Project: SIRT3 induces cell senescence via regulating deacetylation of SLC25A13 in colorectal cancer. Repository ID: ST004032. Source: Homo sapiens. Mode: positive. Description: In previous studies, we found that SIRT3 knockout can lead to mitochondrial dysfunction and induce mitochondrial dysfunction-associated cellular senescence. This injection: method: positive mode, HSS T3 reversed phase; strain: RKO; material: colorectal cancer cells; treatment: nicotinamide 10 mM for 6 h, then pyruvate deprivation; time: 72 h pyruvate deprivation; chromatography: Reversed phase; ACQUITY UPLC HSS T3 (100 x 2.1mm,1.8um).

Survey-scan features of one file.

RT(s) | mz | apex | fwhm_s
729 | 154.9960 | 4.0e5 | 11
729 | 771.6017 | 3.2e5 | 12
730 | 836.5390 | 4.5e6 | 20
730 | 701.5549 | 4.2e6 | 18
730 | 272.1993 | 3.6e6 | 3
730 | 675.5395 | 2.8e6 | 16
730 | 110.0238 | 1.6e6 | 11
730 | 109.5239 | 1.5e6 | 11
730 | 542.3191 | 1.5e6 | 7
730 | 445.7329 | 1.2e6 | 9
730 | 399.7381 | 1.2e6 | 9
730 | 788.5414 | 1.1e6 | 12
730 | 415.2589 | 1.1e6 | 6
730 | 400.7459 | 1.0e6 | 12
730 | 811.6625 | 9.0e5 | 19
730 | 819.6040 | 8.6e5 | 12
730 | 418.7456 | 8.6e5 | 5
730 | 400.7642 | 7.6e5 | 3
730 | 536.3682 | 7.4e5 | 36
730 | 786.5313 | 6.4e5 | 13
730 | 689.5547 | 6.4e5 | 7
730 | 413.7537 | 6.3e5 | 11
730 | 406.2484 | 6.1e5 | 11
730 | 352.7909 | 6.1e5 | 13
730 | 195.0081 | 5.9e5 | 16
730 | 411.7377 | 5.8e5 | 10
730 | 393.2410 | 5.6e5 | 10
730 | 813.6784 | 5.0e5 | 9
730 | 411.7559 | 4.9e5 | 14
730 | 135.1162 | 4.8e5 | 26
730 | 540.4441 | 4.8e5 | 9
730 | 151.1304 | 4.1e5 | 18
730 | 82.9506 | 3.4e5 | 14
730 | 169.9765 | 5.0e6 | 16
730 | 138.9946 | 4.9e6 | 15
730 | 163.9897 | 4.8e6 | 15
730 | 772.5800 | 4.6e6 | 42
730 | 703.5708 | 4.1e6 | 18
730 | 746.6008 | 3.7e6 | 42
730 | 81.3939 | 3.6e6 | 42
